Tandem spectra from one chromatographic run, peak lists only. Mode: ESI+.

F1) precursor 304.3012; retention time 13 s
199.167; 100 | 113.056; 84
199.173; 84 | 111.117; 67
113.060; 67 | 113.065; 67
287.154; 59 | 287.222; 59
287.145; 43 | 287.140; 33

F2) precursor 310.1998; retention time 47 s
310.196; 100 | 310.201; 67
251.129; 19 | 85.027; 9
59.068; 5

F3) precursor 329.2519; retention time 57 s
252.993; 100 | 174.987; 70
250.999; 70 | 98.983; 60
329.256; 60 | 174.998; 50
253.002; 50 | 176.991; 30

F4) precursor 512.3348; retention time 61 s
512.334; 100 | 512.328; 84
495.396; 8 | 60.077; 4
257.181; 4 | 327.195; 4
384.918; 4 | 406.923; 4
406.957; 4 | 411.147; 4

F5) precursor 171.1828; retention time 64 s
171.184; 100 | 89.069; 50
171.180; 50 | 72.054; 32
55.055; 16 | 55.064; 16
87.056; 16

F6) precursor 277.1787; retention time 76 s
277.176; 100 | 277.180; 95
221.118; 60 | 221.112; 35
221.127; 20 | 193.118; 15
165.047; 10 | 165.058; 10
193.130; 10 | 216.949; 10

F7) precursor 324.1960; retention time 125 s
324.191; 100 | 324.196; 100
279.152; 51 | 205.083; 33
289.203; 33 | 307.252; 33
88.111; 16

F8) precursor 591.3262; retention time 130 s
591.330; 100 | 104.101; 5
532.260; 5 | 547.125; 5
550.219; 5 | 560.555; 5
566.626; 5 | 568.305; 5

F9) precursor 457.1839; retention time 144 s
457.186; 100 | 457.180; 65
59.063; 11 | 440.256; 11
299.197; 8 | 397.279; 8
413.226; 8

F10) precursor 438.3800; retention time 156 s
438.380; 100 | 438.386; 87
421.359; 73 | 421.341; 54
421.350; 54 | 378.236; 40
421.364; 40 | 378.225; 27
319.188; 20 | 421.332; 20

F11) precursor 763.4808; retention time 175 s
763.487; 100 | 763.472; 88
104.111; 8 | 598.166; 8
701.257; 8

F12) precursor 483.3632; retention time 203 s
483.359; 100 | 483.366; 63
466.383; 9 | 105.108; 6
379.259; 6 | 442.170; 6

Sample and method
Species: Homo sapiens
Preparation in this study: Plasma lipid extraction; UPLC (ACQUITY H-Class) coupled to TripleTOF 5600 mass spectrometer.
Study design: Plasma lipidomics of women with cervical intraepithelial neoplasia grades 1 and 2/3, cervical cancer, and healthy controls. The study asks how plasma lipids change along progression from normal to precancer to cancer.
Material: plasma
Title: Comparable plasma lipid changes in patients with high-grade cervical intraepithelial neoplasia and patients with cervical cancer
Repository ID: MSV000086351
